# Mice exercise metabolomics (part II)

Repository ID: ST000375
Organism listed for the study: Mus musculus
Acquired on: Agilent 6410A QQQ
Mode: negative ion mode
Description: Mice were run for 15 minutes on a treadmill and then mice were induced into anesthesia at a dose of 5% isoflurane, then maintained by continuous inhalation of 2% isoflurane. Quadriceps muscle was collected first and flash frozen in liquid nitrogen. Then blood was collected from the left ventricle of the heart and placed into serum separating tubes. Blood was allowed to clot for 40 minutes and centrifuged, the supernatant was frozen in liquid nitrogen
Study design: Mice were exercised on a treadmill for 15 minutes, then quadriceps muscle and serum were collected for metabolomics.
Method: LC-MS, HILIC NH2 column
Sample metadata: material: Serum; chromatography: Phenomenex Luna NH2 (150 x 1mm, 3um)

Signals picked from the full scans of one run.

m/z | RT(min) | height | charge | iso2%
689.072 | 15.25 | 3.2e3 | 1 | 32
457.919 | 15.25 | 1.2e3 | - | -
515.283 | 15.25 | 9.3e2 | - | -
635.142 | 15.25 | 8.6e2 | - | -
487.284 | 15.27 | 2.2e3 | - | -
128.037 | 15.27 | 2.1e3 | - | -
421.958 | 15.27 | 1.2e3 | - | -
331.108 | 15.27 | 1.1e3 | - | -
635.355 | 15.27 | 8.1e2 | 1 | -
401.992 | 15.29 | 2.6e3 | - | -
288.069 | 15.29 | 1.8e3 | - | -
177.037 | 15.29 | 1.3e3 | - | -
329.071 | 15.29 | 1.0e3 | - | -
310.051 | 15.29 | 9.5e2 | - | -
286.914 | 15.29 | 7.9e2 | - | -
274.055 | 15.30 | 1.4e3 | - | -
312.795 | 15.30 | 9.8e2 | - | -
531.852 | 15.30 | 8.4e2 | - | -
248.045 | 15.32 | 1.3e3 | - | -
263.051 | 15.32 | 8.7e2 | - | -
714.166 | 15.34 | 2.3e3 | 1 | -
403.989 | 15.34 | 1.2e3 | - | -
752.121 | 15.34 | 1.0e3 | - | -
225.098 | 15.35 | 1.0e3 | - | -
339.034 | 15.35 | 9.7e2 | - | -
294.826 | 15.35 | 8.4e2 | - | -
276.051 | 15.35 | 8.1e2 | - | -
325.019 | 15.39 | 1.5e3 | - | -
304.063 | 15.40 | 1.2e3 | - | -
470.256 | 15.40 | 1.1e3 | - | -
176.049 | 15.42 | 1.2e3 | - | -
445.231 | 15.45 | 1.2e3 | - | -
459.267 | 15.45 | 1.0e3 | - | -
343.214 | 15.50 | 1.4e3 | - | -
210.930 | 15.50 | 1.2e3 | - | -
318.075 | 15.50 | 1.0e3 | - | -
187.099 | 15.50 | 1.0e3 | - | -
447.229 | 15.50 | 9.8e2 | - | -
228.852 | 15.52 | 1.1e3 | - | -
389.183 | 15.54 | 1.9e3 | - | -
160.844 | 15.55 | 1.8e3 | - | -
72.972 | 15.55 | 1.2e3 | - | -
236.861 | 15.57 | 3.3e3 | - | -
195.813 | 15.57 | 2.8e3 | - | -
375.173 | 15.57 | 1.3e3 | - | -
171.140 | 15.57 | 9.8e2 | - | -
250.978 | 15.57 | 9.1e2 | - | -
315.181 | 15.59 | 1.5e3 | - | -
958.978 | 15.60 | 9.4e2 | - | -
238.861 | 15.62 | 1.0e3 | - | -
248.046 | 15.64 | 1.3e3 | - | -
225.100 | 15.67 | 7.8e2 | - | -
236.864 | 15.69 | 3.0e3 | - | -
274.055 | 15.69 | 1.5e3 | - | -
285.104 | 15.69 | 1.0e3 | - | -
233.927 | 15.69 | 8.4e2 | - | -
263.051 | 15.69 | 8.2e2 | - | -
470.258 | 15.70 | 1.2e3 | - | -
136.936 | 15.70 | 1.1e3 | - | -
259.128 | 15.72 | 1.1e3 | - | -
124.012 | 15.72 | 8.0e2 | - | -
444.241 | 15.72 | 8.0e2 | - | -
261.059 | 15.74 | 1.4e3 | - | -
162.840 | 15.74 | 1.4e3 | - | -
513.296 | 15.74 | 8.2e2 | - | -
286.913 | 15.75 | 1.8e3 | - | -
339.036 | 15.75 | 1.3e3 | - | -
258.922 | 15.75 | 9.5e2 | - | -
134.898 | 15.77 | 3.0e3 | - | -
210.927 | 15.77 | 1.7e3 | - | -
162.843 | 15.77 | 1.6e3 | - | -
245.111 | 15.77 | 1.0e3 | - | -
433.297 | 15.77 | 9.8e2 | - | -
206.871 | 15.77 | 7.9e2 | - | -
203.070 | 15.79 | 1.1e3 | - | -
232.926 | 15.80 | 2.9e3 | - | -
345.090 | 15.80 | 1.3e3 | - | -
208.072 | 15.80 | 9.1e2 | - | -
208.937 | 15.82 | 2.3e3 | - | -
274.060 | 15.82 | 1.3e3 | - | -
156.916 | 15.82 | 9.5e2 | - | -
331.112 | 15.82 | 9.2e2 | - | -
136.894 | 15.84 | 1.4e3 | - | -
136.937 | 15.84 | 1.1e3 | - | -
250.982 | 15.84 | 8.5e2 | - | -
399.103 | 15.85 | 2.8e3 | - | -
261.064 | 15.85 | 1.4e3 | - | -
124.008 | 15.85 | 9.3e2 | - | -
173.959 | 15.85 | 8.2e2 | - | -
143.111 | 15.87 | 1.1e3 | - | -
488.281 | 15.87 | 8.3e2 | - | -
256.240 | 15.87 | 8.3e2 | - | -
283.269 | 15.89 | 1.8e3 | 1 | -
248.047 | 15.89 | 1.4e3 | - | -
230.847 | 15.89 | 1.0e3 | - | -
114.983 | 15.89 | 9.2e2 | - | -
325.170 | 15.90 | 1.4e3 | - | -
274.106 | 15.90 | 1.0e3 | - | -
489.279 | 15.92 | 1.1e3 | - | -
141.018 | 15.92 | 9.3e2 | - | -
144.068 | 15.92 | 8.1e2 | - | -
220.889 | 15.94 | 1.3e3 | - | -
172.883 | 15.94 | 8.5e2 | - | -
130.053 | 15.95 | 3.5e3 | - | -
232.925 | 15.97 | 2.7e3 | - | -
215.131 | 15.99 | 2.9e3 | 1 | -
203.091 | 15.99 | 1.6e3 | - | -
217.110 | 15.99 | 1.2e3 | - | -
256.242 | 15.99 | 1.1e3 | - | -
171.142 | 15.99 | 9.1e2 | - | -
211.059 | 16.00 | 1.8e3 | - | -
238.983 | 16.00 | 1.2e3 | - | -
210.928 | 16.00 | 1.1e3 | - | -
225.065 | 16.02 | 2.0e3 | - | -
136.940 | 16.04 | 1.0e3 | - | -
651.100 | 16.04 | 8.3e2 | - | -
148.041 | 16.05 | 1.3e3 | - | -
313.055 | 16.07 | 2.3e3 | - | -
195.822 | 16.07 | 1.7e3 | - | -
72.979 | 16.07 | 1.1e3 | - | -
199.816 | 16.07 | 1.1e3 | - | -
258.932 | 16.07 | 8.8e2 | - | -
171.148 | 16.07 | 8.7e2 | - | -
197.819 | 16.09 | 1.9e3 | - | -
638.071 | 16.09 | 1.6e3 | 1 | -
136.902 | 16.09 | 9.7e2 | - | -
94.990 | 16.09 | 8.6e2 | - | -
134.905 | 16.10 | 2.3e3 | - | -
132.948 | 16.10 | 2.0e3 | - | -
74.033 | 16.10 | 1.9e3 | - | -
117.028 | 16.10 | 1.4e3 | - | -
177.052 | 16.10 | 1.3e3 | - | -
307.089 | 16.10 | 1.0e3 | - | -
134.935 | 16.10 | 9.6e2 | - | -
279.046 | 16.12 | 1.3e3 | - | -
157.003 | 16.12 | 1.2e3 | - | -
244.915 | 16.12 | 1.2e3 | - | -
248.984 | 16.14 | 3.3e3 | - | -
170.981 | 16.14 | 2.4e3 | - | -
136.036 | 16.14 | 2.0e3 | - | -
275.034 | 16.14 | 2.0e3 | - | -
138.951 | 16.14 | 1.3e3 | - | -
110.910 | 16.14 | 1.2e3 | - | -
174.993 | 16.14 | 1.1e3 | - | -
246.907 | 16.14 | 9.2e2 | - | -
629.140 | 16.14 | 8.3e2 | - | -
236.998 | 16.15 | 1.6e3 | - | -
116.969 | 16.15 | 1.3e3 | - | -
188.913 | 16.15 | 1.1e3 | - | -
285.109 | 16.15 | 8.8e2 | - | -
624.058 | 16.17 | 2.2e3 | 1 | -
564.071 | 16.17 | 1.2e3 | - | -
108.912 | 16.17 | 1.2e3 | - | -
310.806 | 16.17 | 9.4e2 | - | -
536.076 | 16.17 | 9.3e2 | - | -
236.871 | 16.19 | 2.9e3 | - | -
154.955 | 16.19 | 2.7e3 | - | -
572.087 | 16.19 | 2.6e3 | 1 | -
176.055 | 16.19 | 1.0e3 | - | -
228.858 | 16.19 | 8.5e2 | - | -
112.056 | 16.19 | 8.3e2 | - | -
59.022 | 16.20 | 2.7e3 | - | -
156.923 | 16.20 | 9.5e2 | - | -
230.857 | 16.20 | 8.3e2 | - | -
207.080 | 16.22 | 3.6e3 | 1 | -
141.025 | 16.24 | 8.0e2 | - | -
644.034 | 16.25 | 3.1e3 | 1 | 19
197.815 | 16.25 | 1.7e3 | - | -
250.876 | 16.25 | 1.1e3 | - | -
300.059 | 16.25 | 9.6e2 | - | -
489.287 | 16.25 | 9.1e2 | - | -
982.013 | 16.27 | 3.1e3 | - | -
171.012 | 16.27 | 2.0e3 | - | -
496.991 | 16.27 | 1.9e3 | - | -
560.084 | 16.27 | 1.5e3 | - | -
208.943 | 16.29 | 3.0e3 | - | -
286.975 | 16.29 | 1.8e3 | - | -
459.035 | 16.29 | 1.6e3 | - | -
210.937 | 16.29 | 1.6e3 | - | -
376.884 | 16.29 | 1.2e3 | - | -
220.894 | 16.29 | 1.2e3 | - | -
476.179 | 16.29 | 1.1e3 | - | -
71.019 | 16.29 | 1.0e3 | - | -
261.060 | 16.30 | 1.5e3 | - | -
147.034 | 16.30 | 1.3e3 | - | -
143.112 | 16.30 | 9.4e2 | - | -
259.028 | 16.32 | 3.3e3 | - | -
59.016 | 16.32 | 2.6e3 | - | -
211.005 | 16.32 | 2.2e3 | - | -
264.045 | 16.32 | 1.4e3 | - | -
72.974 | 16.32 | 1.2e3 | - | -
340.977 | 16.32 | 9.4e2 | - | -
115.081 | 16.32 | 8.9e2 | - | -
533.019 | 16.32 | 7.9e2 | - | -
338.982 | 16.34 | 2.2e3 | - | -
78.966 | 16.34 | 1.4e3 | - | -
264.048 | 16.34 | 8.9e2 | - | -
822.108 | 16.35 | 1.4e3 | 1 | -
305.050 | 16.35 | 1.1e3 | - | -
60.997 | 16.37 | 1.5e3 | - | -
